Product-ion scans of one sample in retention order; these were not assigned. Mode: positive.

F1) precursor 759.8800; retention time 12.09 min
117.0957 77
175.1375 59
402.2616 63
409.2702 93
431.2846 66
447.2986 60
460.3042 100
467.3138 87
467.8131 74
489.3255 75
496.3342 65
518.3457 74
525.3556 79
554.3721 58

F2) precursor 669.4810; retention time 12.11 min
87.0492 16
117.0956 13
158.9675 16
226.9548 35
453.3015 14
475.3054 16
533.3492 16
665.9559 54
666.2070 100
666.4572 82
666.7081 39
666.9551 27
667.4498 17
667.7021 12

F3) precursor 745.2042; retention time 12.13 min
117.0947 66
380.2482 60
389.2528 67
409.2717 92
438.2904 100
447.2932 79
467.3113 92
496.3343 90
505.3368 63
525.3547 83
563.3765 70
621.4214 66
679.4608 68
737.5056 81

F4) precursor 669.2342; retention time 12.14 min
117.0965 17
133.0916 10
158.9673 17
175.1391 10
226.9558 28
366.2312 11
424.2777 9
497.3260 11
665.9608 61
666.2070 100
666.4588 74
666.7103 45
666.9600 28
667.4412 12

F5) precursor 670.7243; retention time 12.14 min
117.0947 68
133.0918 62
226.9543 100
425.2714 65
439.2793 69
446.2925 92
490.3079 74
504.3306 97
505.3362 65
511.3446 70
519.3316 84
533.3624 65
621.4139 66
667.2172 67

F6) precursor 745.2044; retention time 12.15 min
117.0954 59
380.2501 62
389.2549 56
409.2703 88
438.2909 100
447.2938 90
467.3111 88
467.8128 61
496.3315 86
505.3364 70
525.3568 76
563.3772 59
679.4614 75
737.5046 76

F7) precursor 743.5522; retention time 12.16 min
117.0957 67
380.2489 69
389.2545 58
409.2690 98
438.2905 90
447.2933 83
467.3126 100
496.3332 78
505.3371 82
525.3532 64
563.3773 64
621.4216 79
679.4597 85
737.5073 76

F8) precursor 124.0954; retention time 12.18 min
64.9326 4
79.0598 6
83.0660 25
84.0529 4
95.0494 4
106.0709 12
107.0754 5
120.0859 4
121.0927 6
122.1006 26
124.0920 100

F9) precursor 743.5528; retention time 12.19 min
117.0965 54
389.2520 52
409.2682 64
438.2891 87
447.2957 100
467.3119 63
467.8122 50
496.3319 57
505.3345 63
525.3542 83
563.3776 54
621.4156 61
679.4620 66
737.5029 82

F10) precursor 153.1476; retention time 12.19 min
83.0667 52
96.0863 100
111.0961 77
124.0960 60
125.1133 54
136.1055 54

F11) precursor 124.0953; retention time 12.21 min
83.0664 22
105.0486 4
106.0687 6
107.0671 9
120.0856 5
121.0913 9
122.1004 17
124.0913 100

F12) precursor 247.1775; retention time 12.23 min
83.0665 3
107.0645 9
124.0914 100
125.0938 6
148.0907 25
165.1179 10
189.1146 3

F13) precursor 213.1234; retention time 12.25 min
146.0891 26
172.0916 23
173.0990 100
198.0931 22

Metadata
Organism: Mus musculus
Acquired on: impact
Study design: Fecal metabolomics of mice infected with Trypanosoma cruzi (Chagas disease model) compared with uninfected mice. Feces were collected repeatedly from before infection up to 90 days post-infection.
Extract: 50% methanol
Infection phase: pre
Latitude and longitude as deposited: 32.84 N, 117.26 W
Health: Chagas disease (infected)
Material: feces
Treatment: Trypanosoma cruzi infection (CL+Luc)
Method: LC-MS C18 positive ESI, maXis Impact
Time: day 0 post-infection
Tags: Chagas, fecal, Trypanosoma cruzi
